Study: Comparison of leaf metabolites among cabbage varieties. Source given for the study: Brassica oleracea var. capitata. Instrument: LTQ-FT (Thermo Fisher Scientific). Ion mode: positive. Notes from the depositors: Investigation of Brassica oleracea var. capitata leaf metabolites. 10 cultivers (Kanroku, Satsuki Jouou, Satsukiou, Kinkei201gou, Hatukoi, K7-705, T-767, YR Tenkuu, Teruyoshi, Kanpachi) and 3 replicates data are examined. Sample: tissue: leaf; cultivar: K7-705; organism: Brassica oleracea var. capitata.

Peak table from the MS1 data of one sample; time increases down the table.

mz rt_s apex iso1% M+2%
307.994 309 3.8e4 15 -
267.951 309 3.0e4 - -
380.032 309 1.6e4 - -
269.948 309 7.8e3 - -
811.877 309 7.5e3 - -
1081.222 309 7.2e3 - -
1126.547 309 6.0e3 - -
1122.553 309 6.0e3 - -
307.989 326 7.3e3 - -
818.395 327 7.6e3 91 -
309.986 327 6.4e3 - -
609.238 329 4.2e4 21 -
540.613 329 4.2e4 86 -
1360.765 329 3.3e4 148 -
309.991 329 2.8e4 18 25
1101.633 329 2.3e4 55 14
380.032 329 2.2e4 - -
1114.556 329 1.9e4 118 -
641.272 329 1.9e4 - -
834.410 329 1.8e4 111 -
609.230 329 1.5e4 - -
579.271 329 1.2e4 38 -
1104.708 329 1.1e4 - -
570.326 329 1.0e4 78 -
829.392 329 9.6e3 - -
267.953 329 8.8e3 - -
657.266 329 8.3e3 - -
1114.524 329 8.2e3 52 -
1080.558 329 7.9e3 - -
1217.519 329 7.8e3 - -
1101.771 329 7.7e3 75 -
1369.260 329 7.0e3 - -
609.220 329 6.9e3 - -
1101.558 329 6.7e3 - -
826.409 329 6.3e3 - -
311.005 329 6.3e3 - -
1118.654 329 6.1e3 - -
609.209 329 6.0e3 - -
612.290 330 1.1e4 33 -
1080.890 330 7.0e3 - -
1102.615 330 6.9e3 - -
235.183 334 2.5e4 - -
265.954 336 3.3e4 - -
235.179 338 3.3e4 - -
811.901 338 8.5e3 - -
818.399 338 6.9e3 - -
311.992 339 1.3e4 - -
1335.873 339 8.4e3 - -
627.283 339 6.1e3 - -
267.952 348 2.5e4 - -
843.456 348 8.1e3 - -
236.184 353 2.4e4 - -
236.182 360 6.8e3 27 -
309.004 366 2.7e4 - -
265.954 366 1.7e4 - -
267.951 366 1.7e4 - -
312.998 366 9.3e3 - -
378.046 369 4.6e4 - -
609.353 371 9.5e3 - -
1101.615 371 9.2e3 - -
656.207 373 3.8e4 - -
326.122 373 1.7e4 - -
385.145 373 1.5e4 - -
223.566 373 1.5e4 - -
325.123 374 3.9e4 - -
385.091 374 2.2e4 - -
343.123 374 2.2e4 - -
361.134 374 2.1e4 - -
556.167 377 2.6e4 - -
385.109 377 2.1e4 - -
540.946 377 1.3e4 - -
1189.435 379 2.7e4 - -
1140.655 380 2.8e4 - -
810.400 380 2.0e4 - -
414.045 380 1.6e4 - -
249.206 382 3.2e4 - -
198.097 382 7.7e3 - -
446.186 384 3.0e4 - -
476.161 384 1.8e4 - -
494.147 384 1.6e4 - -
441.100 384 1.4e4 - -
276.117 385 3.8e4 - -
836.270 385 3.8e4 - -
235.179 385 3.6e4 - -
738.151 385 2.6e4 - -
276.113 385 2.2e4 - -
365.105 385 1.8e4 - -
475.177 385 1.8e4 - -
324.207 385 1.0e4 - -
391.284 385 9.7e3 - -
458.173 387 3.2e4 - -
723.162 387 2.2e4 - -
432.171 387 1.9e4 - -
702.282 387 1.9e4 - -
381.086 387 1.7e4 - -
249.201 387 8.9e3 - -
702.234 388 4.6e4 25 -
702.253 388 4.4e4 - -
1065.311 388 4.1e4 - -
1027.356 388 4.1e4 - -
864.319 388 3.6e4 - -
523.187 388 2.7e4 - -
361.134 388 1.6e4 - -
223.570 388 1.2e4 - -
724.199 391 3.0e4 - -
379.038 391 3.0e4 - -
264.074 391 2.3e4 - -
1044.311 391 2.3e4 - -
490.161 391 2.0e4 - -
294.264 391 1.8e4 - -
685.208 391 1.5e4 - -
494.165 391 7.3e3 - -
606.187 393 4.2e4 - -
489.192 393 4.2e4 - -
264.066 393 3.3e4 - -
707.221 393 2.3e4 - -
783.216 393 2.2e4 - -
309.997 393 1.4e4 - -
236.184 395 2.7e4 - -
623.214 397 4.4e4 - -
382.029 397 1.3e4 - -
335.056 397 9.8e3 - -
1102.618 397 8.7e3 - -
377.041 399 4.1e4 - -
981.473 399 2.0e4 70 -
379.030 399 8.5e3 - -
1139.652 401 3.3e4 - -
543.132 403 2.0e4 - -
811.401 403 1.7e4 - -
382.029 403 1.4e4 - -
441.110 404 2.5e4 - -
1141.655 404 9.8e3 - -
263.015 406 1.7e4 - -
225.060 406 1.6e4 - -
551.852 406 9.0e3 - -
249.202 406 6.7e3 - -
249.206 408 4.0e4 - -
378.039 408 2.9e4 - -
242.077 408 2.8e4 - -
429.082 408 1.9e4 - -
242.083 408 1.8e4 - -
612.207 408 1.7e4 - -
1123.676 408 1.4e4 - -
263.011 408 1.0e4 - -
236.184 410 3.1e4 - -
411.071 410 1.8e4 - -
324.207 410 1.2e4 - -
360.155 410 1.1e4 - -
607.264 410 8.4e3 - -
1140.655 412 2.6e4 - -
1120.727 412 1.7e4 - -
266.228 412 6.8e3 - -
266.232 414 3.8e4 - -
540.946 414 2.7e4 - -
810.373 414 2.4e4 89 -
242.085 414 2.2e4 - -
818.412 414 1.6e4 93 -
377.037 414 1.2e4 - -
376.091 414 8.0e3 - -
256.081 416 3.1e4 - -
469.353 416 1.7e4 - -
242.089 416 1.3e4 - -
610.211 416 1.1e4 - -
379.038 417 4.3e4 - -
235.183 419 2.4e4 - -
294.264 419 1.9e4 - -
207.159 419 1.2e4 - -
1103.701 421 4.3e4 - -
263.140 426 4.3e4 - -
1495.736 426 2.9e4 - -
223.564 426 1.8e4 - -
380.038 426 1.1e4 - -
159.112 428 4.5e4 - -
159.111 428 4.4e4 - -
381.035 428 2.6e4 - -
1101.619 428 1.9e4 - -
1218.774 430 4.1e4 75 -
380.022 434 1.5e4 - -
321.962 434 1.2e4 - -
810.937 435 1.1e4 - -
294.263 438 1.5e4 - -
249.206 440 3.2e4 - -
266.232 442 3.4e4 - -
473.071 444 2.4e4 - -
610.274 444 1.8e4 - -
294.263 444 1.6e4 - -
1147.755 444 1.6e4 - -
359.750 444 1.4e4 - -
641.269 444 1.2e4 - -
235.176 445 2.9e4 - -
382.029 445 1.8e4 - -
380.022 445 1.6e4 - -
324.206 445 9.9e3 - -
1102.620 447 1.1e4 - -
540.593 447 7.6e3 - -
540.946 449 2.6e4 - -
360.150 449 2.5e4 - -
242.087 449 1.9e4 - -
1139.650 452 1.9e4 70 -
818.913 452 1.6e4 - -
391.284 454 1.2e4 - -
339.050 454 9.9e3 - -
195.087 454 7.7e3 - -
609.236 454 6.1e3 - -
360.150 456 2.9e4 - -
376.042 456 2.8e4 - -
198.185 456 1.3e4 - -
539.626 458 1.5e4 - -
224.185 458 1.4e4 - -
359.746 458 9.7e3 - -
818.412 460 1.7e4 - -
294.263 460 1.4e4 - -
473.057 460 6.6e3 - -
1495.740 461 1.2e4 - -
753.065 461 1.0e4 - -
811.401 466 1.5e4 - -
612.289 466 7.1e3 - -
381.035 470 2.0e4 - -
294.264 470 1.3e4 - -
834.407 470 7.9e3 - -
249.206 474 2.7e4 - -
391.284 474 1.3e4 - -
324.206 474 1.2e4 - -
198.185 476 1.1e4 - -
812.418 476 8.9e3 - -
539.628 479 9.7e3 - -
640.286 479 8.3e3 - -
441.066 481 7.7e3 - -
380.041 487 7.1e3 - -
293.008 489 1.7e4 - -
612.208 494 2.5e4 - -
610.210 494 1.7e4 38 -
324.207 496 1.2e4 - -
198.185 498 1.3e4 - -
1218.772 498 8.0e3 - -
224.185 500 1.8e4 - -
613.212 500 8.2e3 - -
159.113 502 1.5e4 - -
308.000 502 1.2e4 - -
469.353 505 2.6e4 - -
294.263 505 1.2e4 - -
309.997 505 9.5e3 - -
755.062 505 6.3e3 - -
612.288 507 7.2e3 - -
614.205 507 6.0e3 - -
1495.731 509 1.0e4 - -
269.809 509 8.1e3 - -
195.088 509 7.5e3 - -
207.159 509 6.7e3 - -
360.150 511 1.2e4 - -
1123.676 515 1.8e4 69 -
324.207 515 1.5e4 - -
198.185 515 1.1e4 - -
381.035 518 2.0e4 - -
391.284 520 1.3e4 - -
469.353 524 2.7e4 - -
811.904 524 9.3e3 - -
249.202 524 6.0e3 - -
381.035 526 1.5e4 - -
382.029 526 9.9e3 - -
541.281 526 9.9e3 - -
207.159 526 7.8e3 - -
540.612 528 3.5e4 - -
376.042 528 2.3e4 - -
224.185 528 1.3e4 - -
324.206 528 1.2e4 - -
626.278 528 7.5e3 - -
551.351 531 2.3e4 63 -
359.752 531 8.2e3 - -
640.286 531 6.1e3 - -
470.356 533 1.3e4 - -
269.814 533 6.6e3 - -
210.060 535 1.8e4 - -
812.417 535 7.2e3 - -
1118.764 535 6.2e3 - -
378.039 537 2.5e4 - -
294.263 537 1.2e4 - -
409.016 539 2.0e4 - -
539.621 539 8.1e3 - -
269.813 539 7.9e3 - -
268.061 541 7.3e3 - -
438.980 544 1.4e4 - -
610.296 544 9.3e3 - -
402.087 546 2.1e4 - -
224.185 547 1.4e4 - -
391.284 547 1.1e4 - -
382.029 547 1.1e4 - -
906.428 549 1.3e4 - -
381.035 551 1.4e4 - -
281.008 551 9.3e3 - -
234.061 551 6.1e3 - -
266.232 553 4.6e4 - -
402.087 553 3.3e4 - -
224.185 553 1.5e4 - -
610.274 553 1.5e4 23 -
198.185 553 1.2e4 - -
409.008 553 1.0e4 - -
230.990 553 9.2e3 - -
437.972 555 3.1e4 - -
438.980 555 2.4e4 - -
906.929 555 1.6e4 63 -
210.058 555 1.4e4 - -
329.006 555 8.1e3 - -
376.043 558 2.3e4 - -
382.029 558 1.3e4 - -
618.072 558 6.8e3 - -
601.046 560 8.8e3 - -
378.039 563 2.6e4 - -
381.035 563 1.6e4 - -
267.236 563 7.2e3 - -
294.263 565 1.0e4 - -
391.284 567 1.4e4 - -
380.037 567 9.1e3 - -
235.182 569 2.1e4 - -
324.207 569 1.2e4 - -
1119.661 569 6.2e3 - -
818.395 569 6.0e3 - -
224.185 572 1.5e4 - -
469.353 576 2.3e4 - -
382.029 576 1.1e4 - -
1121.729 576 6.8e3 - -
812.417 578 1.0e4 - -
224.186 578 9.7e3 - -
236.184 580 3.0e4 - -
469.353 582 2.9e4 - -
198.185 582 1.2e4 - -
380.040 585 7.6e3 - -
1102.622 585 6.2e3 - -
539.618 587 9.1e3 - -
294.264 587 8.9e3 - -
381.035 589 1.6e4 - -
469.353 591 2.6e4 50 -
1146.753 591 1.5e4 - -
324.207 591 1.2e4 - -
1101.733 591 6.1e3 - -
267.236 593 6.6e3 - -
348.070 595 3.9e4 - -
1495.741 595 1.2e4 - -
198.185 598 1.0e4 - -
195.087 598 7.3e3 - -
551.351 602 2.0e4 - -
437.972 602 1.4e4 - -
1118.646 602 9.8e3 - -
1104.705 602 7.5e3 - -
469.353 604 2.1e4 - -
198.185 604 1.1e4 - -
382.029 604 1.0e4 - -
281.008 604 9.3e3 - -
223.565 606 6.3e3 - -
610.305 608 6.5e3 - -
402.086 609 3.9e4 28 -
906.428 609 1.5e4 56 -
294.264 609 9.0e3 - -
409.015 612 2.2e4 - -
308.000 612 1.1e4 - -
409.025 612 1.0e4 - -
230.990 612 9.2e3 - -
193.034 612 8.3e3 - -
1101.736 612 7.9e3 - -
162.076 612 7.0e3 - -
234.060 612 7.0e3 - -
438.980 614 4.3e4 - -
210.057 614 3.2e4 - -
599.057 614 1.8e4 - -
402.077 614 1.2e4 - -
631.007 614 1.1e4 - -
407.030 614 6.6e3 - -
210.059 616 3.8e4 24 -
601.046 616 2.7e4 - -
618.072 616 1.4e4 - -
619.056 616 1.2e4 - -
234.061 617 1.8e4 - -
322.076 617 8.7e3 - -
171.076 617 7.9e3 - -
594.114 617 6.1e3 - -
379.038 619 4.0e4 - -
376.042 619 2.4e4 - -
906.930 621 1.7e4 - -
281.008 621 7.9e3 - -
381.035 623 1.7e4 - -
324.207 623 1.1e4 - -
308.000 623 9.8e3 - -
812.416 623 7.1e3 - -
195.087 626 8.0e3 - -
322.035 626 6.3e3 - -
469.353 627 2.9e4 - -
834.407 627 9.6e3 - -
207.159 627 7.5e3 - -
309.997 629 9.2e3 - -
811.902 629 7.9e3 - -
281.008 629 6.5e3 - -
210.061 631 2.7e4 - -
268.061 631 7.8e3 - -
269.811 631 7.6e3 - -
279.159 631 6.0e3 - -
324.207 633 1.1e4 - -
1121.731 633 6.5e3 - -
391.284 635 1.5e4 - -
753.065 635 7.9e3 - -
294.263 635 7.0e3 - -
